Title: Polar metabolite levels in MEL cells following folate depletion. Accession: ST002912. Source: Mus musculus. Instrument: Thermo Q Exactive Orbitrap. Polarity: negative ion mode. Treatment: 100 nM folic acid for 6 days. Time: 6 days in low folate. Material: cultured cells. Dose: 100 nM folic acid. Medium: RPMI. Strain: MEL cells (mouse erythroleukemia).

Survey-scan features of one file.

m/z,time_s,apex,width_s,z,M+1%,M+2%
82.975,1182,8.6e4,7,-,-,-
426.810,1182,8.4e4,10,-,-,-
158.951,1182,8.0e4,22,-,-,-
224.884,1182,7.4e4,25,-,-,-
506.756,1182,7.1e4,7,-,-,-
692.671,1182,6.9e4,6,-,-,-
364.850,1182,6.9e4,12,-,-,-
388.854,1182,6.3e4,10,-,-,-
626.699,1182,5.9e4,9,-,-,-
184.936,1182,5.1e4,22,-,-,-
198.963,1182,5.1e4,17,-,-,-
112.963,1182,3.6e4,15,-,-,-
174.017,1182,3.4e4,16,-,-,-
504.758,1183,2.1e5,10,-,-,-
586.705,1183,2.0e5,7,-,-,-
216.932,1183,1.8e5,16,-,-,-
161.958,1183,1.8e5,22,-,-,-
466.763,1183,1.5e5,10,-,-,-
456.778,1183,8.9e4,6,-,-,-
588.703,1183,7.4e4,7,-,-,-
269.881,1183,5.3e4,13,-,-,-
360.838,1183,3.9e4,9,-,-,-
420.816,1183,3.8e4,12,-,-,-
300.874,1183,3.7e4,9,-,-,-
141.067,1183,3.2e4,26,-,-,-
184.930,1185,2.7e5,20,-,-,-
520.732,1185,1.9e5,10,-,-,-
404.828,1185,1.5e5,13,-,-,-
564.723,1185,1.3e5,10,-,-,-
298.878,1185,1.2e5,22,-,-,-
604.677,1185,9.6e4,9,-,-,-
238.898,1185,9.2e4,13,-,-,-
522.729,1185,7.4e4,9,-,-,-
724.620,1185,6.8e4,7,-,-,-
566.721,1185,5.7e4,10,-,-,-
642.671,1185,4.7e4,7,-,-,-
358.858,1185,4.0e4,15,-,-,-
324.858,1185,3.9e4,19,-,-,-
602.678,1186,1.8e5,9,-,-,-
282.888,1186,1.4e5,26,-,-,-
236.919,1186,8.8e4,17,-,-,-
382.845,1186,7.4e4,22,-,-,-
380.824,1186,7.4e4,25,-,-,-
156.920,1186,7.1e4,9,-,-,-
280.851,1186,7.0e4,20,-,-,-
702.637,1186,6.9e4,12,-,-,-
203.909,1186,6.6e4,25,-,-,-
538.704,1186,6.3e4,16,-,-,-
880.505,1186,5.1e4,7,-,-,-
542.739,1186,4.3e4,9,-,-,-
161.945,1186,4.3e4,57,-,-,-
361.802,1186,3.8e4,25,-,-,-
406.825,1186,3.6e4,10,-,-,-
108.046,1186,3.3e4,20,-,-,-
664.680,1186,2.7e4,9,-,-,-
116.963,1188,2.7e5,32,-,-,-
580.697,1188,2.1e5,14,-,-,-
116.965,1188,2.1e5,14,-,-,-
442.784,1188,1.5e5,16,-,-,-
422.799,1188,1.4e5,25,-,-,-
680.655,1188,8.2e4,13,-,-,-
718.611,1188,7.8e4,19,-,-,-
116.966,1188,7.0e4,12,-,-,-
160.955,1188,6.9e4,7,-,-,-
720.610,1188,6.3e4,12,-,-,-
740.592,1188,6.1e4,7,-,-,-
116.955,1189,2.2e5,13,-,-,-
130.088,1189,1.7e5,65,-,-,-
536.706,1189,1.5e5,17,-,-,-
620.652,1189,1.4e5,13,-,-,-
98.949,1189,1.3e5,9,-,-,-
582.695,1189,1.1e5,14,-,-,-
318.865,1189,8.9e4,23,-,-,-
194.908,1189,7.2e4,23,-,-,-
444.782,1189,6.3e4,12,-,-,-
116.925,1189,5.6e4,15,-,-,-
415.771,1189,5.3e4,23,-,-,-
504.784,1189,5.3e4,12,-,-,-
214.937,1189,5.2e4,23,-,-,-
261.910,1189,5.2e4,32,-,-,-
818.568,1189,4.7e4,10,-,-,-
658.645,1189,4.1e4,12,-,-,-
96.985,1189,3.9e4,22,-,-,-
201.907,1189,3.9e4,29,-,-,-
262.911,1189,3.4e4,29,-,-,-
220.902,1189,3.2e4,14,-,-,-
618.654,1191,2.1e5,14,-,-,-
500.710,1191,7.9e4,14,-,-,-
856.524,1191,5.8e4,16,-,-,-
758.567,1191,5.6e4,13,-,-,-
858.525,1191,5.5e4,13,-,-,-
376.812,1191,5.5e4,26,-,-,-
690.595,1191,4.7e4,22,-,-,-
161.017,1191,3.7e4,20,-,-,-
116.950,1191,3.6e4,20,-,-,-
676.619,1191,3.4e4,10,-,-,-
498.711,1192,4.2e5,20,-,-,-
416.765,1192,4.1e5,22,-,-,-
118.964,1192,3.8e5,32,-,-,-
552.679,1192,1.8e5,20,-,-,-
200.910,1192,1.6e5,25,-,-,-
520.757,1192,1.4e5,20,-,-,-
285.855,1192,1.0e5,16,-,-,-
116.993,1192,9.9e4,16,-,-,-
117.001,1192,9.7e4,14,-,-,-
362.797,1192,9.1e4,20,-,-,-
150.947,1192,8.2e4,32,-,-,-
374.832,1192,6.5e4,20,-,-,-
894.480,1192,6.5e4,16,-,-,-
377.776,1192,6.3e4,20,-,-,-
834.542,1192,6.2e4,19,-,-,-
223.889,1192,6.1e4,19,-,-,-
756.568,1192,5.6e4,20,-,-,-
116.951,1192,5.0e4,25,-,-,-
620.716,1192,4.8e4,22,-,-,-
219.883,1192,4.5e4,17,-,-,-
390.806,1192,4.3e4,22,-,-,-
236.960,1192,4.1e4,23,-,-,-
638.624,1192,4.1e4,17,-,-,-
682.655,1192,3.6e4,9,-,-,-
484.736,1192,3.4e4,15,-,-,-
836.543,1192,3.4e4,29,-,-,-
145.051,1192,2.9e4,25,-,-,-
154.968,1192,2.8e4,25,-,-,-
477.733,1192,2.7e4,14,-,-,-
458.758,1194,4.9e5,20,-,-,-
398.819,1194,4.2e5,23,-,-,-
177.932,1194,3.3e5,26,-,-,-
634.628,1194,2.8e5,20,-,-,-
232.906,1194,2.6e5,34,-,-,-
314.852,1194,2.0e5,31,-,-,-
242.896,1194,1.8e5,26,-,-,-
334.840,1194,1.4e5,20,-,-,-
696.629,1194,1.3e5,14,-,-,-
256.871,1194,1.1e5,23,-,-,-
141.974,1194,1.1e5,29,-,-,-
202.919,1194,1.0e5,44,-,-,-
154.909,1194,9.3e4,26,-,-,-
872.499,1194,8.9e4,19,-,-,-
97.984,1194,8.2e4,32,-,-,-
478.728,1194,8.1e4,22,-,-,-
434.796,1194,7.7e4,20,-,-,-
176.939,1194,6.7e4,41,-,-,-
790.514,1194,6.7e4,14,-,-,-
270.849,1194,6.5e4,28,-,-,-
240.864,1194,6.5e4,25,-,-,-
303.827,1194,6.5e4,19,-,-,-
874.498,1194,6.4e4,19,-,-,-
119.961,1194,6.1e4,17,-,-,-
522.756,1194,5.9e4,23,-,-,-
316.850,1194,5.6e4,32,-,-,-
436.791,1194,5.4e4,26,-,-,-
896.478,1194,5.2e4,22,-,-,-
716.601,1194,5.0e4,12,-,-,-
431.745,1194,4.9e4,23,-,-,-
472.752,1194,4.7e4,25,-,-,-
235.122,1194,3.6e4,28,-,-,-
838.543,1194,3.6e4,12,-,-,-
596.670,1195,3.5e5,20,1,8,58
574.689,1195,2.3e5,19,-,-,-
116.955,1195,2.3e5,13,-,-,-
460.756,1195,1.7e5,20,-,-,-
676.646,1195,1.0e5,19,-,-,-
116.917,1195,1.0e5,17,-,-,-
558.715,1195,1.0e5,22,-,-,-
554.679,1195,9.5e4,20,-,-,-
134.971,1195,8.9e4,29,-,-,-
772.542,1195,8.5e4,16,-,-,-
418.764,1195,8.4e4,13,-,-,-
202.902,1195,8.2e4,20,-,-,-
570.653,1195,7.5e4,17,-,-,-
788.516,1195,6.4e4,19,-,-,-
198.896,1195,5.6e4,14,-,-,-
295.830,1195,5.6e4,17,-,-,-
278.859,1195,5.4e4,19,-,-,-
194.937,1195,5.3e4,23,-,-,-
660.671,1195,5.1e4,17,-,-,-
586.679,1195,4.8e4,22,-,-,-
534.711,1195,4.5e4,22,-,-,-
120.962,1195,4.1e4,29,-,-,-
159.966,1195,3.7e4,26,-,-,-
110.036,1195,2.6e4,16,-,-,-
514.685,1196,4.7e5,19,1,6,21
536.731,1196,4.5e5,19,1,7,44
612.646,1196,3.7e5,20,1,10,63
476.729,1196,3.4e5,22,-,-,-
296.825,1196,1.7e5,20,-,-,-
636.690,1196,1.7e5,16,-,-,-
340.815,1196,1.7e5,23,1,31,-
652.600,1196,1.6e5,16,-,-,-
378.771,1196,1.5e5,20,-,-,-
712.603,1196,1.4e5,17,-,-,-
400.817,1196,1.3e5,22,-,-,-
158.971,1196,1.1e5,36,-,-,-
340.831,1196,1.0e5,32,-,-,-
359.804,1196,1.0e5,26,-,-,-
440.771,1196,1.0e5,17,-,-,-
576.687,1196,1.0e5,19,-,-,-
736.583,1196,1.0e5,22,-,-,-
392.786,1196,9.4e4,20,-,-,-
750.561,1196,9.3e4,19,-,-,-
360.863,1196,8.9e4,22,-,-,-
498.776,1196,8.2e4,20,-,-,-
698.628,1196,7.3e4,23,-,-,-
752.559,1196,6.9e4,16,-,-,-
188.903,1196,6.9e4,34,-,-,-
370.807,1196,6.1e4,19,-,-,-
888.473,1196,6.1e4,17,-,-,-
674.620,1196,5.2e4,20,-,-,-
234.904,1196,4.8e4,32,-,-,-
600.667,1196,4.8e4,17,-,-,-
132.937,1196,4.6e4,20,-,-,-
926.428,1196,4.5e4,16,-,-,-
408.763,1196,4.4e4,17,-,-,-
796.588,1196,4.4e4,20,-,-,-
158.083,1196,4.1e4,12,-,-,-
654.598,1196,3.8e4,14,-,-,-
210.883,1196,3.5e4,25,-,-,-
540.728,1196,3.4e4,17,-,-,-
928.426,1196,3.1e4,12,-,-,-
534.752,1196,3.1e4,9,-,-,-
265.148,1196,3.1e4,10,-,-,-
254.872,1198,5.0e5,23,-,-,-
240.858,1198,4.0e5,25,-,-,-
114.981,1198,2.3e5,28,-,-,-
262.904,1198,2.0e5,26,-,-,-
636.626,1198,1.6e5,23,-,-,-
98.949,1198,1.6e5,16,-,-,-
674.648,1198,1.4e5,17,-,-,-
568.654,1198,1.4e5,20,-,-,-
734.585,1198,1.4e5,17,-,-,-
396.798,1198,1.1e5,22,-,-,-
115.976,1198,1.0e5,23,-,-,-
160.943,1198,9.1e4,19,-,-,-
252.893,1198,7.2e4,25,-,-,-
276.896,1198,7.0e4,34,-,-,-
774.541,1198,7.0e4,17,-,-,-
616.643,1198,6.9e4,13,-,-,-
179.930,1198,6.8e4,17,-,-,-
910.455,1198,6.5e4,20,-,-,-
560.713,1198,5.5e4,16,-,-,-
134.926,1198,5.1e4,32,-,-,-
912.452,1198,4.8e4,25,-,-,-
890.470,1198,4.3e4,22,-,-,-
221.155,1198,4.3e4,48,-,-,-
160.895,1198,3.4e4,26,-,-,-
500.773,1198,3.1e4,19,-,-,-
585.679,1198,3.1e4,13,-,-,-
238.876,1198,3.0e4,13,-,-,-
348.840,1198,2.4e4,13,-,-,-
650.601,1199,2.0e5,19,-,-,-
150.960,1199,1.2e5,43,-,-,-
714.602,1199,1.2e5,14,-,-,-
160.957,1199,1.0e5,18,-,-,-
174.925,1199,9.7e4,25,-,-,-
850.519,1199,7.4e4,12,-,-,-
497.716,1199,4.5e4,23,-,-,-
635.658,1199,4.0e4,22,-,-,-
182.911,1199,3.4e4,20,-,-,-
394.784,1199,3.2e4,19,-,-,-
182.927,1199,3.0e4,15,-,-,-
644.644,1199,2.9e4,13,-,-,-
376.800,1199,2.9e4,9,-,-,-
338.807,1199,2.4e4,15,-,-,-
638.688,1201,8.1e4,16,-,-,-
158.912,1201,7.6e4,28,-,-,-
100.965,1201,5.8e4,35,-,-,-
357.796,1201,5.8e4,22,-,-,-
475.734,1201,5.3e4,16,-,-,-
692.594,1201,4.2e4,22,-,-,-
575.689,1201,4.0e4,9,-,-,-
111.009,1202,2.9e5,61,-,-,-
196.927,1202,2.6e5,25,-,-,-
301.829,1202,1.7e5,20,-,-,-
658.672,1202,8.1e4,19,-,-,-
598.733,1202,4.9e4,16,-,-,-
401.786,1202,4.7e4,16,-,-,-
578.687,1202,4.3e4,17,-,-,-
812.562,1202,4.2e4,14,-,-,-
74.974,1202,4.1e4,29,-,-,-
116.956,1204,2.1e5,7,-,-,-
434.738,1204,9.1e4,19,-,-,-
117.003,1204,7.7e4,22,-,-,-
754.561,1204,4.9e4,16,-,-,-
513.690,1204,4.5e4,19,-,-,-
258.885,1204,3.9e4,21,-,-,-
266.893,1204,3.5e4,33,-,-,-
236.985,1204,3.3e4,10,-,-,-
236.741,1204,3.1e4,16,-,-,-
161.005,1204,3.1e4,32,-,-,-
439.777,1204,3.0e4,23,-,-,-
793.550,1204,2.9e4,10,-,-,-
154.852,1204,2.8e4,16,-,-,-
210.914,1204,2.4e4,9,-,-,-
254.864,1205,1.5e5,29,-,-,-
452.765,1205,4.6e4,25,-,-,-
852.517,1205,4.5e4,19,-,-,-
470.763,1205,2.5e4,10,-,-,-
324.858,1205,2.4e4,19,-,-,-
117.955,1207,9.7e4,53,-,-,-
116.918,1207,8.0e4,21,-,-,-
116.967,1207,5.7e4,37,-,-,-
156.940,1208,6.3e4,30,-,-,-
194.950,1209,1.4e5,46,-,-,-
116.969,1209,3.5e4,19,-,-,-
166.051,1209,2.5e4,19,-,-,-
894.479,1209,2.4e4,15,-,-,-
99.009,1211,1.4e5,10,-,-,-
98.949,1211,7.7e4,7,-,-,-
172.918,1212,2.3e5,52,-,-,-
210.927,1212,9.6e4,58,-,-,-
190.036,1214,4.7e4,34,-,-,-
235.122,1215,2.8e4,32,-,-,-
174.916,1215,2.5e4,14,-,-,-
120.973,1217,4.5e5,98,-,-,-
89.025,1220,4.6e5,17,-,-,-
160.957,1223,3.0e4,9,-,-,-
602.678,1223,2.9e4,23,-,-,-
84.009,1227,3.9e5,23,-,-,-
464.766,1232,6.0e4,21,-,-,-
448.791,1233,4.2e4,24,-,-,-
96.978,1235,1.0e5,27,-,-,-
162.941,1235,3.3e4,35,-,-,-
110.025,1237,2.1e5,14,-,-,-
382.820,1237,8.4e4,23,-,-,-
328.851,1237,2.5e4,20,-,-,-
116.929,1250,2.9e5,14,-,-,-
112.936,1250,6.6e4,48,-,-,-
84.009,1252,2.6e5,6,-,-,-
